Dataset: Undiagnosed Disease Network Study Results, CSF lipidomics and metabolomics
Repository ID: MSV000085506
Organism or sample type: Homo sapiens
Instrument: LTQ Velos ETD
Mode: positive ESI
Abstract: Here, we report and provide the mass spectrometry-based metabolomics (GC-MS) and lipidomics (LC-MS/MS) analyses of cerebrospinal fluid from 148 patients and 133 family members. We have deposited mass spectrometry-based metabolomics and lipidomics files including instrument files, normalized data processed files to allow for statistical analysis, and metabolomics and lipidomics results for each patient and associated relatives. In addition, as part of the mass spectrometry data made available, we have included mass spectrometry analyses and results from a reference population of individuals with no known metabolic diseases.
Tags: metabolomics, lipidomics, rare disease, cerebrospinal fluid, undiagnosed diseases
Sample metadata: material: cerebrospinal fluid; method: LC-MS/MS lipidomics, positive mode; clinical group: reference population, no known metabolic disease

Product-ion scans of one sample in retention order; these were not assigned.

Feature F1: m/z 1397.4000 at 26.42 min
475.3163: 54
704.7881: 100
1004.9788: 29
1095.8030: 73
1156.3051: 28
1167.8296: 68
1279.3086: 23
1280.6279: 53
1309.7214: 67
1312.3047: 95
1312.9835: 60
1336.2273: 89
1337.2358: 72
1339.0553: 78
1345.6503: 20
1371.0619: 92
1372.1887: 55
1379.2961: 84

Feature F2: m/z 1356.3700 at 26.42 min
281.1076: 27
341.0791: 44
342.0789: 46
343.0278: 40
355.1164: 72
356.1158: 68
357.1498: 84
358.1012: 44
359.1157: 44
429.1050: 100
430.1165: 90
431.0900: 99
432.1359: 63
433.1512: 39
434.2000: 27
504.1009: 39
505.2029: 61
506.2732: 44

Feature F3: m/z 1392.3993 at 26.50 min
395.3002: 12
569.4219: 11
956.0099: 16
1090.8706: 13
1120.7906: 19
1124.5076: 16
1138.5243: 16
1174.8710: 17
1250.3757: 16
1275.9827: 10
1326.2748: 12
1328.3492: 16
1349.9811: 29
1355.6150: 10
1358.3042: 13
1375.1321: 100
1376.1716: 62
1385.9962: 61

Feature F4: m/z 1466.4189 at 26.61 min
611.5994: 93
1062.0720: 28
1306.2784: 32
1410.0017: 10
1412.1080: 100
1437.1927: 13
1439.5620: 77
1450.0138: 11

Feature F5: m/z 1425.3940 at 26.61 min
147.0659: 31
149.0451: 94
207.0332: 38
221.0846: 96
222.0862: 18
225.0433: 82
239.0956: 23
266.9996: 34
281.0513: 100
282.0510: 21
285.0105: 47
299.0617: 58
341.0185: 60
355.0706: 64
356.0696: 20
359.0294: 41
400.9852: 22
415.0412: 16

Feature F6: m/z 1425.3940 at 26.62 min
147.0656: 31
149.0451: 69
207.0330: 32
221.0848: 98
225.0433: 74
239.0967: 23
266.9998: 34
281.0522: 100
282.0532: 18
285.0096: 42
299.0629: 46
341.0188: 71
342.0188: 21
355.0704: 53
356.0715: 17
359.0290: 36
400.9863: 23
415.0383: 18

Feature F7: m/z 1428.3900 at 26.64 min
325.0826: 16
326.9672: 17
341.0265: 32
341.9845: 24
343.0829: 23
355.0384: 95
356.1601: 69
357.0793: 40
358.0995: 18
359.0629: 18
429.0748: 100
430.0704: 61
431.0652: 84
432.1114: 22
503.0686: 38
504.1174: 43
505.1970: 41
506.1396: 18

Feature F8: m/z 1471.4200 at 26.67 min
743.4647: 39
925.6029: 54
1087.0975: 43
1122.9452: 39
1200.6147: 25
1247.2087: 31
1350.2164: 35
1382.5079: 41
1389.2279: 45
1399.7654: 37
1407.2688: 44
1412.9954: 26
1422.3132: 43
1427.9309: 42
1435.6754: 100
1451.9310: 35
1453.0264: 64
1455.2240: 54

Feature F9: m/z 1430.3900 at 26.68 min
327.0767: 27
340.9966: 37
341.9442: 33
343.0965: 32
344.1015: 25
355.0871: 86
356.1001: 45
357.0125: 44
358.0225: 36
359.1075: 19
429.0485: 72
430.1486: 41
431.0908: 100
432.0742: 46
433.0919: 26
503.2928: 26
504.1866: 28
505.0678: 31

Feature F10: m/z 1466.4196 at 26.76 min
822.0699: 37
1017.0815: 43
1038.2867: 38
1118.1993: 42
1363.4812: 35
1378.9554: 68
1388.9751: 63
1408.4108: 39
1411.1002: 60
1417.0547: 47
1431.4510: 100
1432.1473: 44
1436.7471: 52
1447.6051: 44
1449.0137: 85
1449.8903: 85
1450.7988: 71
1451.9130: 56

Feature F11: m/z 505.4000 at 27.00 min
253.0253: 69
267.0407: 12
281.0023: 13
283.1505: 21
325.2862: 13
387.0182: 23
416.8801: 25
420.1779: 19
421.0635: 14
445.0861: 27
447.1073: 38
448.2416: 15
463.7041: 12
469.3706: 15
470.2852: 16
487.3611: 100
488.3341: 46
497.2286: 82

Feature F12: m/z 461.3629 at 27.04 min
99.0920: 45
113.0915: 8
141.0961: 78
149.0260: 12
155.1153: 59
167.1271: 3
289.1187: 100
303.1124: 85
307.1665: 36
321.2091: 30
401.3208: 3
403.2218: 3
443.4176: 8
444.3285: 2

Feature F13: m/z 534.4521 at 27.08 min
186.1476: 27
256.2119: 15
268.2496: 10
405.1183: 14
408.3390: 14
449.2011: 11
450.1371: 9
459.2604: 14
475.2686: 29
476.2223: 29
477.0240: 21
499.3845: 19
502.3812: 9
504.2176: 10
516.4517: 79
517.3560: 100
518.4349: 14
526.0563: 14

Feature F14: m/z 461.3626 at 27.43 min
83.1027: 7
85.0976: 37
97.1264: 2
99.0566: 38
141.1357: 78
149.0471: 9
155.0936: 61
167.0822: 3
287.7938: 2
289.1190: 100
303.0737: 88
307.1499: 39
321.1952: 29
401.1451: 3
403.0128: 3
443.3946: 6

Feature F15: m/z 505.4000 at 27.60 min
253.0468: 57
269.0794: 25
281.2028: 21
283.1135: 38
301.1425: 15
387.2383: 16
394.7250: 15
408.3826: 15
411.2861: 17
417.3496: 33
420.1292: 23
421.1633: 15
447.2990: 28
469.3879: 15
477.4092: 19
487.3961: 100
488.4269: 82
496.9348: 43

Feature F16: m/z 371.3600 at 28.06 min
135.0956: 38
161.1189: 36
162.1252: 43
190.1489: 44
204.1691: 47
216.1977: 53
230.2796: 38
234.2173: 45
243.2155: 35
244.1931: 100
245.1951: 45
258.3175: 59
259.2210: 51
260.2440: 65
261.3138: 36
274.2690: 50
288.2767: 48
289.2575: 42

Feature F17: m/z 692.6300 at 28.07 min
309.3544: 4
369.3061: 54
370.3266: 91
371.3220: 58
414.1136: 7
455.2993: 6
479.1908: 4
511.3341: 4
543.7772: 4
575.2603: 5
577.3056: 4
589.9352: 4
616.7470: 6
632.4863: 8
634.7188: 12
657.5748: 25
674.5294: 57
675.4787: 100

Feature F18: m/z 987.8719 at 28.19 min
98.9841: 23
101.0597: 5
199.0370: 53
217.0471: 3
385.3318: 100

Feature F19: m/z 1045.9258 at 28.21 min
98.9841: 15
132.8829: 6
183.9586: 7
199.0378: 12
228.1158: 7
257.2751: 7
272.2641: 6
307.3581: 7
385.3318: 100
471.4401: 6
625.5361: 15
626.5295: 12
792.7957: 49
793.7891: 20
892.6753: 7
915.8074: 7
1008.3007: 8
1019.8218: 7

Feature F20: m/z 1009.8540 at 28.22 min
373.2487: 1
385.3317: 1
487.2816: 1
505.2917: 1
625.5305: 7
626.5347: 2
757.5739: 13
758.5774: 5
1009.8553: 100

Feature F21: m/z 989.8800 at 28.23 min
98.9837: 33
187.0826: 18
199.0365: 60
217.0484: 22
376.2185: 21
385.3322: 58
386.3350: 100
401.1512: 20
436.3318: 26
489.7161: 21
558.9662: 23
684.2459: 20
686.0261: 22
786.9694: 19
788.2761: 23
854.6626: 22
867.4122: 20
901.4806: 19

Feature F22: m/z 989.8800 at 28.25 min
385.3360: 9
386.3117: 10
387.3576: 4
719.6802: 2
971.2766: 14
971.9203: 100
972.8422: 7

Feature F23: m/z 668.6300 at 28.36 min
283.2390: 2
311.3140: 3
369.3509: 40
370.3492: 100
371.3831: 74
610.4442: 3
626.4280: 2
650.5428: 3
651.5811: 10

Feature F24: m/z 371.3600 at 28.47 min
135.1802: 41
136.1722: 40
147.0658: 38
161.1743: 47
162.1668: 61
176.1402: 36
204.2060: 40
216.1706: 40
234.2433: 69
235.2630: 37
244.2126: 100
258.2863: 52
259.2769: 64
260.2651: 64
261.2759: 47
274.2994: 42
288.2875: 63
289.3100: 69

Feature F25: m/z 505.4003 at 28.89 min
253.1204: 22
329.2757: 22
355.2015: 15
408.3025: 14
411.1560: 15
417.8527: 14
420.9453: 43
445.0646: 21
446.2525: 28
447.2001: 61
449.4370: 15
463.1687: 17
469.5140: 40
470.3460: 24
487.4393: 81
488.3333: 97
496.7773: 100
497.5403: 20

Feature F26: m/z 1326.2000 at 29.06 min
552.6859: 18
674.0889: 20
744.6951: 23
981.0383: 18
1071.7141: 13
1092.3635: 27
1124.2688: 15
1211.0400: 21
1249.6719: 35
1264.2626: 11
1266.1353: 56
1267.1615: 32
1267.9999: 53
1272.8733: 23
1296.1224: 61
1308.0969: 100
1309.0790: 56
1314.4016: 19

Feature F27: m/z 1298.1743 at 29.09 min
601.3588: 8
673.6516: 29
1042.0472: 10
1085.7722: 8
1135.9980: 7
1238.9050: 7
1239.9066: 10
1240.9603: 11
1246.0662: 8
1249.2755: 9
1263.1357: 11
1266.9303: 39
1275.8175: 17
1279.0431: 100
1280.2418: 29
1281.1044: 38
1281.9133: 15
1282.8909: 11

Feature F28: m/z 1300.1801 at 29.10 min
106.1391: 67
111.8936: 69
154.1142: 65
163.1319: 83
189.8955: 68
304.7446: 68
425.3659: 62
439.6971: 65
465.0717: 74
489.7044: 83
659.8502: 83
959.5825: 65
1057.4030: 80
1150.7296: 100
1166.4910: 78
1166.7373: 67
1195.2172: 81

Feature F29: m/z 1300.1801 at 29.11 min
565.5252: 14
843.7010: 25
917.4906: 16
938.9271: 16
946.7534: 23
1120.7994: 27
1167.8949: 19
1170.1541: 14
1239.5912: 23
1240.2297: 20
1242.0853: 28
1250.9358: 33
1264.7708: 33
1269.0179: 30
1280.9707: 98
1282.0902: 100
1283.0306: 75
1283.8921: 21

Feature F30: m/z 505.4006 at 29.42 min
281.2034: 8
292.2483: 6
374.3918: 6
392.0275: 9
393.2734: 6
420.0233: 22
421.1567: 21
431.3997: 7
437.1841: 7
445.2704: 24
447.0423: 58
448.0562: 18
469.2787: 8
470.0773: 15
487.3243: 69
488.2210: 48
497.0654: 71
505.3943: 100

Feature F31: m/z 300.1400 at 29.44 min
114.0928: 17
144.8728: 6
168.0216: 9
169.9605: 4
170.9777: 8
179.0091: 13
198.1500: 13
214.7905: 7
223.1815: 25
237.2797: 28
239.1859: 7
240.1509: 39
241.1448: 28
242.2568: 12
243.9512: 6
245.0061: 10
264.2590: 9
283.1478: 100

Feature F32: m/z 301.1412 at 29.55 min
301.0773: 1
301.1463: 100
301.2032: 1
301.2526: 1

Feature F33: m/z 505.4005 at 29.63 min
374.1003: 14
387.1587: 25
388.2293: 17
388.9928: 18
391.2986: 13
420.1821: 19
421.1236: 44
423.3701: 15
445.1460: 60
447.1682: 60
463.1772: 14
469.1859: 23
470.1784: 27
486.6795: 19
487.4767: 68
488.4004: 53
496.8708: 100
497.5176: 24

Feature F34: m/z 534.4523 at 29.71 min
186.0189: 11
418.0524: 5
446.2119: 4
449.1880: 9
450.0128: 4
453.0586: 8
461.2414: 7
464.3915: 6
472.3902: 7
474.2530: 7
475.2711: 17
476.2511: 13
477.0935: 12
490.9135: 7
499.2682: 8
516.3690: 34
517.3350: 29
534.4515: 100

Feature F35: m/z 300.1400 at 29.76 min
178.1395: 5
179.0056: 7
188.9586: 7
195.8329: 7
204.1641: 12
211.2561: 6
222.2532: 15
236.0139: 14
240.0898: 6
241.1449: 7
244.2703: 12
249.1827: 17
255.1966: 3
256.1676: 5
257.2346: 3
258.9660: 12
268.2907: 5
283.1830: 100

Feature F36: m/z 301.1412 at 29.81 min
301.0626: 1
301.0770: 1
301.1460: 100
301.2029: 1
301.2330: 1

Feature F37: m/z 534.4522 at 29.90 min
186.1393: 42
256.2773: 22
316.9370: 14
343.1220: 15
419.2411: 14
449.1541: 47
450.0274: 22
456.9399: 21
474.1312: 33
475.2773: 32
476.1628: 67
477.2957: 42
489.8830: 15
498.1751: 16
499.2508: 24
516.4233: 75
517.4468: 100
525.3323: 46

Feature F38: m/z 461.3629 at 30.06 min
83.0852: 9
85.0710: 46
99.0846: 42
113.1447: 6
141.1044: 87
149.0568: 10
155.0826: 71
167.0758: 4
289.1506: 100
301.8167: 3
303.1190: 97
307.1788: 42
321.2867: 31
401.1752: 5
403.1381: 9
404.2944: 3
425.0883: 3
443.3122: 7

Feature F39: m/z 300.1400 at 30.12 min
156.1379: 6
178.1133: 15
216.0236: 17
237.2979: 14
240.1417: 19
242.0977: 17
242.8620: 8
245.2233: 60
282.8880: 100

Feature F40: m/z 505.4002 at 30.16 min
253.0013: 25
284.8521: 27
311.3154: 17
329.3907: 18
387.1472: 17
420.1966: 32
421.1164: 25
423.1930: 18
445.1625: 53
445.9772: 33
447.1248: 82
448.0657: 14
469.2830: 21
486.7705: 26
487.5431: 100
488.4346: 60
496.8879: 68
497.5016: 43

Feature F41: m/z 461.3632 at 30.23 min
83.1005: 9
85.1060: 46
99.0830: 48
113.1189: 7
141.1050: 81
149.0384: 13
155.1165: 68
167.0375: 3
288.3369: 10
289.1415: 100
303.1707: 76
307.1876: 42
321.1809: 25
343.2173: 3
401.0942: 6
403.1759: 9
443.2023: 9
452.7161: 3

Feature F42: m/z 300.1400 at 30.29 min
117.0680: 59
119.0707: 16
171.1832: 15
179.1507: 26
189.0573: 13
204.2165: 10
205.2200: 70
226.2074: 14
230.9538: 22
231.9626: 28
240.1667: 65
245.2085: 46
247.1792: 100
264.2170: 33
268.3143: 14
283.0181: 27

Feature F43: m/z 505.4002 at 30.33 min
252.9306: 24
325.2596: 13
329.3949: 11
387.2001: 11
417.3632: 11
420.1088: 30
421.3093: 16
423.4272: 13
428.3601: 11
445.2658: 48
446.3772: 21
447.3218: 74
469.2728: 25
470.4127: 12
487.4248: 100
488.5532: 38
496.9094: 29
497.5252: 25

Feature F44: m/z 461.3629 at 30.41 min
85.0931: 37
97.0779: 3
113.0799: 9
141.1235: 73
148.9696: 10
155.1759: 62
167.0577: 3
289.0887: 100
301.2720: 2
303.1142: 81
307.1650: 38
321.1611: 33
343.1714: 2
401.2422: 6
403.2224: 6
443.3590: 7
452.9649: 3

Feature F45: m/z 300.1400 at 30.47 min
183.0749: 8
184.1032: 4
198.9867: 9
205.1470: 6
214.9309: 8
237.1559: 19
238.9343: 9
240.0371: 58
245.0039: 11
256.0337: 33
272.1674: 10
282.2935: 59
283.2895: 100

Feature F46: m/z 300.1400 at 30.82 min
108.0416: 6
179.0848: 17
198.8521: 14
219.9714: 13
228.0472: 11
240.0945: 23
244.0115: 8
245.0980: 45
255.1334: 7
258.0139: 14
264.2053: 5
268.2680: 8
272.3199: 12
282.2799: 100
283.1995: 35

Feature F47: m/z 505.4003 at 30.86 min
239.1753: 12
378.9379: 15
387.0533: 12
390.2471: 16
417.2005: 21
421.0688: 27
423.3571: 12
437.7526: 17
445.1695: 28
446.0531: 30
447.0904: 69
455.8043: 14
459.2843: 18
470.4186: 17
487.4422: 100
488.4469: 60
496.7793: 57
497.4299: 61

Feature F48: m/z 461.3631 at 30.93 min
83.1069: 9
85.1132: 45
99.1066: 51
141.1153: 82
148.9818: 10
155.1599: 68
167.0085: 2
287.2850: 2
289.0880: 100
301.0644: 3
303.0857: 89
307.1532: 40
321.1596: 31
401.2043: 4
403.0742: 8
419.2188: 2
443.2011: 9
444.2483: 3

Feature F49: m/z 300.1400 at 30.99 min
112.1344: 3
171.1793: 11
194.0186: 26
201.1136: 7
202.9302: 5
214.1880: 7
215.1547: 14
225.1786: 11
240.1433: 18
241.8504: 6
245.0641: 25
255.1242: 9
257.0782: 11
280.9625: 11
282.0874: 66
283.1076: 100

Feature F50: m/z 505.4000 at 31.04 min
329.2807: 30
363.0761: 18
373.3551: 17
385.2208: 27
417.1229: 33
420.2117: 46
420.9060: 28
445.4350: 71
446.3069: 28
447.1350: 65
448.0696: 23
460.4952: 22
463.4562: 15
464.1466: 25
470.1936: 19
487.2417: 83
488.3264: 62
496.9944: 100

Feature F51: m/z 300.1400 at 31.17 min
83.0734: 3
107.9801: 4
114.0808: 4
132.0931: 13
178.1517: 4
179.1749: 7
186.1226: 10
199.2009: 10
200.0540: 2
215.0190: 7
226.2452: 7
237.1114: 10
241.0363: 11
242.7911: 6
245.1635: 38
258.7717: 5
270.2691: 4
283.2549: 100

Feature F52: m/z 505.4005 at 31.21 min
253.0397: 15
281.3411: 12
387.1993: 17
388.3638: 14
417.2957: 13
419.5128: 16
421.0273: 39
423.1732: 19
429.2619: 15
445.1314: 41
446.2279: 13
447.1570: 56
448.1723: 21
449.3034: 11
469.1160: 18
487.3264: 54
488.3397: 89
496.9063: 100

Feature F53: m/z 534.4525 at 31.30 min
186.0300: 24
357.1303: 12
377.3773: 20
417.1671: 15
419.0867: 24
446.0602: 14
448.9514: 69
449.9297: 24
452.5489: 19
453.3156: 21
474.2784: 31
475.2237: 35
476.2100: 50
477.2446: 36
493.3630: 16
499.2619: 32
516.4590: 100
517.3550: 97

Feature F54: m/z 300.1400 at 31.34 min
106.1083: 11
136.9528: 15
168.0492: 9
180.0572: 5
199.0725: 7
208.2643: 14
210.2571: 8
214.0441: 6
214.9669: 8
223.2637: 8
239.2673: 4
240.2754: 15
243.0697: 14
245.1460: 32
255.0746: 11
272.2603: 8
282.2853: 52
283.3101: 100

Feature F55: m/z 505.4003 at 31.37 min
253.1920: 15
329.2144: 28
347.1294: 22
369.9122: 19
387.1907: 21
388.2837: 22
389.0714: 26
417.3042: 19
420.2066: 46
421.1064: 31
436.8386: 14
445.1682: 62
446.1006: 23
447.1937: 72
459.3624: 15
487.3174: 78
488.2810: 81
497.0389: 100

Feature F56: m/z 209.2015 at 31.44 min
58.9596: 3
135.1597: 4
149.0500: 100
153.1095: 11
166.0710: 6
167.1427: 46
191.0564: 91

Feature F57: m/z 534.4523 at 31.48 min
186.0768: 41
256.3084: 21
417.4610: 21
418.3306: 32
419.1639: 19
449.0730: 38
450.1170: 22
452.4665: 19
474.0841: 54
475.1972: 59
476.2431: 52
477.1317: 61
493.2978: 30
498.5104: 21
499.3136: 30
516.3286: 78
517.3679: 100
525.5924: 19

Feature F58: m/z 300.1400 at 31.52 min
76.0942: 13
173.1868: 6
178.2036: 5
183.9219: 9
195.1936: 11
213.0669: 13
214.9409: 20
225.2383: 22
238.1035: 14
240.1826: 24
241.1580: 25
242.7234: 6
245.1405: 100
282.7993: 74
283.9415: 31

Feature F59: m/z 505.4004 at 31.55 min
268.9314: 18
369.2952: 17
385.3595: 16
387.2126: 14
405.7777: 15
417.1179: 22
419.7791: 22
420.4659: 18
429.2233: 27
444.7005: 15
445.5055: 64
446.7704: 43
459.6658: 14
462.2335: 24
469.3043: 21
487.3868: 84
488.2556: 40
497.0496: 100

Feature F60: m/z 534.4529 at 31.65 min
186.0875: 16
377.2273: 15
417.1439: 29
449.0494: 46
450.1230: 16
452.4451: 20
453.1840: 28
474.3503: 33
475.3382: 37
476.2376: 37
477.1110: 58
491.1990: 16
493.1076: 16
498.2962: 21
499.3138: 26
516.3489: 69
517.3165: 100
525.6239: 33

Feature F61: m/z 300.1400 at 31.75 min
79.0883: 22
133.9671: 5
183.1677: 7
185.1035: 11
200.2460: 6
215.0075: 9
240.2204: 49
241.9609: 9
243.1672: 20
245.0431: 50
254.0002: 9
255.0310: 26
259.1845: 13
264.0392: 8
282.2283: 100
283.2351: 64

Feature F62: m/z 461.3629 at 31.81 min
99.0849: 43
113.1176: 6
141.0604: 84
149.0834: 13
155.1244: 66
167.0138: 4
287.8015: 3
289.0788: 100
303.1427: 90
307.1753: 42
321.1919: 31
400.9616: 7
402.2860: 2
403.1781: 5
443.3152: 7
444.3105: 3

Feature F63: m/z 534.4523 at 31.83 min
186.0928: 37
377.4123: 19
415.2910: 18
417.0543: 33
449.0389: 59
450.0695: 26
453.2757: 45
474.2655: 33
475.2586: 65
476.1649: 39
476.9761: 40
489.9967: 23
493.2922: 21
498.2670: 17
499.3114: 33
516.4835: 68
517.4053: 100
525.4266: 26

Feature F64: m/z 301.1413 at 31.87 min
301.0912: 1
301.1458: 100
301.2020: 1
301.2468: 1

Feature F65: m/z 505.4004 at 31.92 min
253.0533: 17
371.0883: 18
387.2347: 23
388.1814: 21
389.1570: 19
403.2901: 18
419.7268: 34
420.9671: 33
445.2702: 68
446.1847: 27
447.1976: 100
448.1166: 27
462.2925: 15
463.7252: 16
470.0674: 20
487.4283: 73
488.3698: 47
496.9040: 91

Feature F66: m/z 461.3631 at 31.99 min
83.0578: 7
85.0639: 36
99.0565: 41
113.1376: 7
141.0993: 79
149.0401: 9
155.1490: 56
167.0146: 3
287.9590: 4
289.1090: 100
303.0348: 86
307.1748: 35
321.1594: 31
401.2102: 7
403.2445: 5
442.7295: 3
443.4057: 9
444.2982: 3

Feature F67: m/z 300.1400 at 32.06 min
96.0735: 12
163.9703: 4
164.9687: 7
168.1449: 6
195.2002: 11
200.1599: 9
214.1253: 19
225.2487: 12
227.1978: 11
240.1392: 78
241.0441: 7
243.0081: 5
245.2014: 100
253.1375: 19
255.2059: 5
264.7858: 10
268.3271: 31
272.3178: 15

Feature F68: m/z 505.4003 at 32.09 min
309.2333: 19
329.1762: 21
404.3608: 16
411.3918: 17
420.0785: 37
421.1660: 41
429.1649: 16
444.5211: 22
445.3050: 57
446.2786: 22
447.0981: 100
461.2111: 16
463.1713: 16
469.4892: 31
477.8384: 19
487.4341: 98
488.3460: 100
496.9109: 94

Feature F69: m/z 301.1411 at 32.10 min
301.1456: 100
301.2051: 1
301.2189: 1

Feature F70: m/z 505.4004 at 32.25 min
269.1064: 12
321.0704: 16
349.2103: 11
417.1867: 16
420.1124: 28
421.0281: 52
443.2805: 23
445.1630: 88
446.1412: 38
447.1319: 48
448.2503: 26
459.4811: 14
465.2105: 15
469.2248: 18
487.4528: 100
488.3724: 87
496.8374: 89
497.4877: 23

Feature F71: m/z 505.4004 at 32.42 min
329.2973: 11
341.0407: 11
357.2801: 13
389.2276: 12
399.1295: 12
417.1468: 22
419.9947: 11
420.9651: 17
445.2447: 34
447.0916: 46
448.3902: 13
459.3392: 25
461.3224: 30
469.1575: 23
487.3150: 77
488.2950: 59
496.8231: 100
498.9792: 19

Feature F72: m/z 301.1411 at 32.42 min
301.1459: 100
301.2031: 1
301.2308: 1
301.2518: 1

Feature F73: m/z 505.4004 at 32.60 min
329.2143: 22
389.1599: 29
417.4077: 19
419.9485: 35
420.9809: 40
422.0300: 17
444.6733: 27
445.2904: 91
446.3868: 29
447.0740: 69
447.9506: 17
461.6896: 33
463.3363: 17
469.3392: 30
487.4002: 100
488.3313: 48
496.8388: 78
497.5130: 43

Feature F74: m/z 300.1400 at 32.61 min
106.1042: 18
121.0550: 7
135.1765: 14
174.1039: 14
199.1106: 5
214.1683: 40
215.0255: 10
228.0664: 27
238.1914: 9
240.0358: 9
242.2054: 17
242.8754: 5
245.1156: 99
254.2625: 19
259.0422: 12
282.2843: 100
283.1392: 28
